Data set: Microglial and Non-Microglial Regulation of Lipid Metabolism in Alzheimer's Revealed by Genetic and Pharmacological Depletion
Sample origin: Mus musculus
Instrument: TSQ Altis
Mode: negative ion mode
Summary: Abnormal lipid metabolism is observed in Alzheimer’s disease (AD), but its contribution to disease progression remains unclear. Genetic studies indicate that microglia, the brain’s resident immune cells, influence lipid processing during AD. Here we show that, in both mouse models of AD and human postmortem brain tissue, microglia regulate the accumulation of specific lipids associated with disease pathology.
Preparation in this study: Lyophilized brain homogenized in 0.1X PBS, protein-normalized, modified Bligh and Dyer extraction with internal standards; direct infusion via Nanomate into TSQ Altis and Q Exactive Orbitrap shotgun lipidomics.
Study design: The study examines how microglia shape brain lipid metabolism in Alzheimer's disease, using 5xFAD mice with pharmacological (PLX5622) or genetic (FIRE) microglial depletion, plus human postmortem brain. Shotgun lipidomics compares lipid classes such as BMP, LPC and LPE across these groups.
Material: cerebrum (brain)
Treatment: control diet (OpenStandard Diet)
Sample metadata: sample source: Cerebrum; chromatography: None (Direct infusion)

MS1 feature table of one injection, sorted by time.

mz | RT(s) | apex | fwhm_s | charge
834.0 | 17 | 8.9e4 | 4 | -
694.5 | 17 | 7.8e4 | 6 | -
921.8 | 17 | 7.7e4 | 4 | -
641.9 | 17 | 6.9e4 | 4 | -
668.8 | 17 | 6.8e4 | 3 | -
682.7 | 17 | 6.7e4 | 10 | -
500.3 | 17 | 6.7e4 | 5 | -
567.5 | 17 | 6.7e4 | 3 | -
713.5 | 17 | 6.4e4 | 5 | -
667.8 | 17 | 6.3e4 | 12 | -
666.8 | 17 | 6.0e4 | 4 | -
635.5 | 17 | 5.2e4 | 12 | -
697.2 | 17 | 4.8e4 | 3 | -
827.6 | 17 | 3.9e4 | 5 | -
995.5 | 17 | 3.9e4 | 6 | -
615.8 | 17 | 3.9e4 | 5 | -
968.3 | 17 | 3.8e4 | 4 | -
637.7 | 17 | 3.7e4 | 6 | -
943.7 | 17 | 3.6e4 | 5 | -
844.1 | 17 | 3.4e4 | 4 | -
871.2 | 17 | 3.3e4 | 9 | -
589.9 | 17 | 3.2e4 | 4 | -
658.5 | 17 | 1.2e5 | 10 | -
701.4 | 17 | 7.6e4 | 7 | -
738.3 | 17 | 7.5e4 | 7 | -
702.4 | 17 | 7.2e4 | 6 | -
611.8 | 17 | 7.0e4 | 2 | -
944.5 | 17 | 6.5e4 | 3 | -
755.4 | 17 | 6.4e4 | 4 | -
691.7 | 17 | 5.6e4 | 4 | -
596.8 | 17 | 5.6e4 | 9 | -
647.1 | 17 | 5.4e4 | 4 | -
506.9 | 17 | 5.1e4 | 4 | -
579.8 | 17 | 4.8e4 | 5 | -
633.3 | 17 | 4.8e4 | 8 | -
856.4 | 17 | 4.6e4 | 5 | -
977.9 | 17 | 3.6e4 | 4 | -
874.2 | 17 | 3.6e4 | 12 | -
595.9 | 17 | 3.6e4 | 9 | -
989.4 | 17 | 3.4e4 | 3 | -
